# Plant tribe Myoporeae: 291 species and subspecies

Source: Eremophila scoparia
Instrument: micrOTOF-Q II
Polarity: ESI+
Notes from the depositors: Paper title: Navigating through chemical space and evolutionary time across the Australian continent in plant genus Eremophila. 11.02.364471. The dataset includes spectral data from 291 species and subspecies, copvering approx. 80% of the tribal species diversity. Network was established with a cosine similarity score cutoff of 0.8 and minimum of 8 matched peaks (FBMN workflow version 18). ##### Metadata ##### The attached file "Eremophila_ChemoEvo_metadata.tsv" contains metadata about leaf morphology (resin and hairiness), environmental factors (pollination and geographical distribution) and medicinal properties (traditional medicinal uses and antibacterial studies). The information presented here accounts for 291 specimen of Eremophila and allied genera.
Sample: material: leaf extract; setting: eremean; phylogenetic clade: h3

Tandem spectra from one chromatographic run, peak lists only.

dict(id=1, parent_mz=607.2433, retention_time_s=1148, mz=[547.221, 579.245], abundance=[87, 100])

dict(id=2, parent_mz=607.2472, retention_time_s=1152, mz=[547.230, 607.252], abundance=[5, 100])

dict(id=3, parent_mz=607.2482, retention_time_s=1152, mz=[312.256, 547.224, 547.279, 548.215, 579.258, 607.251], abundance=[3, 3, 5, 3, 3, 100])

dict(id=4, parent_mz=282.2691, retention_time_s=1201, mz=[69.070, 71.084, 72.080, 81.068, 83.085, 85.102, 86.058, 93.071, 95.086, 97.063, 97.100, 100.075, 107.083, 109.101, 111.116, 114.091, 135.119, 240.273], abundance=[71, 23, 14, 45, 100, 13, 16, 14, 38, 17, 67, 21, 17, 15, 25, 17, 15, 12])

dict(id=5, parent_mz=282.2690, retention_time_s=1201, mz=[67.054, 69.071, 71.085, 81.069, 83.084, 85.099, 86.060, 93.070, 95.086, 97.101, 100.077, 107.087, 111.079, 111.115, 114.091, 121.102, 125.095, 135.116], abundance=[35, 88, 18, 51, 100, 16, 23, 26, 26, 89, 36, 19, 20, 19, 27, 18, 17, 28])

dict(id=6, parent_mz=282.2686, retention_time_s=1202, mz=[69.070, 71.085, 81.070, 83.086, 85.100, 86.060, 93.070, 95.086, 97.101, 100.075, 107.087, 111.080, 111.118, 114.090, 121.101, 125.096, 128.109, 135.118], abundance=[95, 22, 34, 100, 16, 16, 24, 35, 63, 21, 19, 23, 19, 33, 28, 16, 13, 15])

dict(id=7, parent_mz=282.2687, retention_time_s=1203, mz=[67.055, 69.070, 71.084, 81.069, 83.086, 86.059, 93.069, 95.086, 97.064, 97.102, 100.075, 107.084, 111.081, 111.119, 114.090, 121.102, 125.096, 135.115], abundance=[18, 100, 45, 30, 98, 25, 26, 33, 23, 66, 43, 21, 19, 15, 24, 24, 14, 25])

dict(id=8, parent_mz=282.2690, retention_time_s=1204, mz=[69.070, 71.086, 79.053, 81.069, 83.085, 85.102, 86.061, 93.071, 95.087, 97.065, 97.102, 100.077, 107.086, 111.081, 111.116, 114.091, 121.099, 135.118], abundance=[100, 27, 26, 41, 91, 18, 17, 20, 23, 34, 67, 33, 26, 23, 25, 23, 37, 25])

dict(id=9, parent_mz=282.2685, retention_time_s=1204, mz=[69.070, 71.084, 72.082, 81.070, 83.086, 86.059, 93.069, 95.085, 97.064, 97.100, 100.075, 107.087, 109.102, 111.117, 114.091, 121.102, 125.097, 135.115], abundance=[100, 25, 18, 34, 85, 26, 20, 51, 33, 93, 42, 18, 20, 23, 30, 22, 20, 24])

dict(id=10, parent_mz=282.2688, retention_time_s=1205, mz=[69.069, 71.085, 81.070, 83.085, 85.100, 86.060, 93.071, 95.086, 97.066, 97.100, 100.076, 107.085, 109.100, 111.116, 114.091, 121.100, 123.116, 135.115], abundance=[100, 24, 40, 94, 14, 25, 24, 29, 30, 48, 20, 21, 14, 22, 32, 23, 14, 21])

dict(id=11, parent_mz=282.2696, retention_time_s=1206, mz=[69.069, 71.084, 81.068, 83.085, 84.088, 85.099, 86.061, 93.069, 95.087, 97.066, 97.102, 100.074, 111.080, 111.114, 114.090, 121.101, 125.094, 135.115], abundance=[100, 32, 28, 84, 15, 25, 24, 25, 40, 19, 74, 42, 16, 27, 27, 29, 18, 21])

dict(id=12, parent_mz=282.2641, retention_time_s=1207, mz=[69.069, 71.086, 72.082, 79.052, 81.070, 83.085, 85.099, 93.069, 95.087, 97.065, 97.103, 100.076, 107.086, 111.079, 114.092, 125.096, 128.109, 135.117], abundance=[89, 19, 17, 18, 39, 100, 20, 35, 42, 29, 62, 33, 24, 22, 23, 22, 15, 25])

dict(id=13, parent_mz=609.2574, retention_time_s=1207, mz=[321.233, 514.438, 549.273, 591.256], abundance=[36, 33, 38, 100])

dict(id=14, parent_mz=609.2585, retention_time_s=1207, mz=[479.693, 581.269, 591.249, 591.343, 592.258], abundance=[50, 50, 100, 55, 60])

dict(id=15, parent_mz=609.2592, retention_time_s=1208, mz=[485.248, 550.290, 591.249, 609.267], abundance=[4, 3, 5, 100])

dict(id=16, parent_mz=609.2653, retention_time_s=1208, mz=[549.256, 591.246, 609.268], abundance=[3, 6, 100])

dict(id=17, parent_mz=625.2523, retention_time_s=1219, mz=[522.241, 538.264, 565.240, 566.245, 581.285, 607.260, 625.259], abundance=[7, 5, 9, 6, 6, 5, 100])

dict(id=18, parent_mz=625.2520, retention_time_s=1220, mz=[538.244, 566.259, 581.282, 582.333, 625.261], abundance=[4, 4, 5, 4, 100])

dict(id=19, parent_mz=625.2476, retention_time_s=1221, mz=[149.084, 538.247, 539.282, 566.221, 566.276, 566.340, 607.235, 607.324, 608.297], abundance=[71, 100, 84, 80, 84, 70, 93, 64, 67])

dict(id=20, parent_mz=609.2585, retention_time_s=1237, mz=[201.189, 561.276, 591.258, 592.281, 592.343], abundance=[74, 44, 100, 59, 50])

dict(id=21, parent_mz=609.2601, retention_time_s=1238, mz=[550.282, 591.255, 592.256, 593.211, 609.266], abundance=[4, 15, 7, 5, 100])

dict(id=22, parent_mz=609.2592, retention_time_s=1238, mz=[149.146, 531.243, 591.253, 592.240, 609.268], abundance=[3, 3, 14, 5, 100])

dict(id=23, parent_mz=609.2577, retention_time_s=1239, mz=[531.279, 549.260, 550.468, 577.261, 591.255, 592.263, 593.324], abundance=[20, 22, 17, 19, 100, 46, 15])

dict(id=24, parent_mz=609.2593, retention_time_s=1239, mz=[73.956, 313.164, 531.228, 550.256, 559.240, 591.254, 591.436, 592.268], abundance=[8, 7, 17, 11, 10, 100, 13, 20])

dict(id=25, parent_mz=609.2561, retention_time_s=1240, mz=[517.238, 531.231, 531.293, 545.303, 559.215, 577.261, 591.264, 591.443, 592.268, 593.336], abundance=[7, 12, 10, 7, 17, 8, 100, 7, 29, 7])

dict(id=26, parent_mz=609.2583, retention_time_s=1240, mz=[161.126, 240.122, 531.245, 532.233, 550.270, 560.220, 566.272, 570.933, 591.258, 592.269, 593.261, 603.999], abundance=[6, 6, 12, 9, 7, 6, 5, 7, 100, 42, 11, 6])

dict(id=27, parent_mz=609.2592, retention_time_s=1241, mz=[504.213, 516.235, 531.240, 532.230, 547.407, 559.226, 559.303, 559.413, 560.251, 577.340, 591.254, 591.420, 592.259, 593.279], abundance=[7, 7, 8, 15, 6, 18, 6, 9, 6, 8, 100, 8, 46, 15])

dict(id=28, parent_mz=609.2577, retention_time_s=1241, mz=[133.983, 329.064, 499.181, 516.232, 531.243, 531.376, 532.240, 559.246, 560.245, 577.222, 591.263, 591.409, 591.484, 592.261, 593.282, 593.379, 594.354], abundance=[6, 5, 5, 6, 11, 8, 7, 12, 8, 9, 100, 11, 6, 45, 6, 7, 7])

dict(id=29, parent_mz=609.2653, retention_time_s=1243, mz=[531.230, 549.293, 559.240, 568.164, 577.239, 588.089, 591.262, 592.257, 593.271, 609.271], abundance=[2, 1, 1, 1, 1, 1, 12, 6, 1, 100])

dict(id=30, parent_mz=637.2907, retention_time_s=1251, mz=[337.054, 393.080, 525.164, 581.239, 582.247, 583.250, 584.291], abundance=[8, 9, 8, 100, 42, 11, 6])

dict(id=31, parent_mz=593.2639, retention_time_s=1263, mz=[431.851, 533.235, 575.322, 591.261, 593.268], abundance=[3, 6, 3, 12, 100])

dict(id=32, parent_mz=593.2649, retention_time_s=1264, mz=[533.243, 591.245], abundance=[60, 100])

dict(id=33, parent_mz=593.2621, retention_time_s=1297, mz=[593.276, 593.470], abundance=[100, 5])

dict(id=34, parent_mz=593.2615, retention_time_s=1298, mz=[261.828, 533.257, 534.249], abundance=[60, 100, 42])

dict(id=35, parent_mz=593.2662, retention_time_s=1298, mz=[533.258, 534.248, 558.437, 593.273], abundance=[7, 4, 3, 100])

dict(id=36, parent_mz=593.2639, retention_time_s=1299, mz=[533.250, 534.269, 537.630], abundance=[100, 19, 16])

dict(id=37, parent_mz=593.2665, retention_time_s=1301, mz=[533.262, 534.254], abundance=[100, 34])

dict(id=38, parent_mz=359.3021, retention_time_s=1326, mz=[67.054, 69.069, 71.086, 81.068, 83.085, 85.100, 95.085, 96.090, 97.101, 99.117, 109.101, 111.117, 113.133, 123.116, 267.267, 285.279, 341.300, 341.372], abundance=[14, 24, 100, 43, 24, 89, 65, 7, 22, 12, 42, 16, 7, 14, 21, 8, 24, 8])

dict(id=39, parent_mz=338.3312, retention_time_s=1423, mz=[69.069, 71.084, 81.068, 83.086, 85.101, 86.062, 93.071, 95.086, 97.065, 97.102, 100.076, 109.101, 111.080, 111.115, 114.091, 121.104, 128.107, 135.114], abundance=[88, 50, 34, 100, 18, 19, 23, 52, 19, 71, 36, 32, 19, 47, 47, 19, 19, 39])

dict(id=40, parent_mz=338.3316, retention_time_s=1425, mz=[69.070, 71.084, 81.069, 83.085, 85.100, 86.059, 93.070, 95.085, 97.065, 97.101, 100.075, 107.084, 109.102, 111.080, 111.115, 114.092, 121.102, 135.117], abundance=[73, 24, 40, 90, 28, 28, 20, 42, 37, 100, 41, 31, 32, 22, 34, 29, 24, 28])

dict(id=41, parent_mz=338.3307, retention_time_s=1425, mz=[69.069, 71.086, 81.069, 83.084, 85.101, 93.073, 95.085, 97.066, 97.101, 100.075, 107.085, 109.102, 111.080, 111.116, 114.093, 121.100, 128.106, 135.117], abundance=[87, 42, 35, 100, 31, 22, 50, 26, 77, 30, 23, 27, 27, 38, 38, 45, 31, 34])

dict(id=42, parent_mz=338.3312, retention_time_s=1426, mz=[69.069, 71.085, 81.068, 83.085, 93.069, 95.086, 97.065, 97.102, 100.076, 109.099, 111.080, 111.116, 114.091, 121.100, 128.107, 135.116, 139.110, 149.132], abundance=[96, 35, 35, 100, 27, 43, 29, 95, 42, 44, 30, 47, 52, 34, 29, 30, 24, 24])

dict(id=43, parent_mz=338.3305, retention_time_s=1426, mz=[69.070, 71.086, 81.068, 83.085, 85.102, 95.085, 97.063, 97.100, 100.075, 109.100, 111.081, 111.117, 114.092, 121.100, 125.096, 135.116, 149.132, 338.335], abundance=[58, 33, 62, 97, 22, 49, 34, 100, 36, 35, 29, 49, 37, 29, 28, 35, 28, 21])

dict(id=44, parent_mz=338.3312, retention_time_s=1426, mz=[69.069, 71.085, 81.069, 83.085, 85.100, 95.086, 97.065, 97.101, 100.076, 107.085, 109.103, 111.080, 111.117, 114.092, 121.100, 125.096, 128.107, 135.116], abundance=[72, 48, 37, 100, 44, 40, 29, 86, 37, 27, 27, 47, 25, 33, 32, 29, 26, 36])

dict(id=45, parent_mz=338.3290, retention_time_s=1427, mz=[67.053, 69.069, 71.086, 81.070, 83.085, 85.100, 93.068, 95.086, 97.064, 97.101, 100.076, 109.100, 111.082, 111.115, 114.093, 121.102, 128.107, 135.116], abundance=[15, 65, 42, 32, 100, 15, 19, 24, 22, 62, 27, 26, 19, 29, 29, 23, 25, 19])
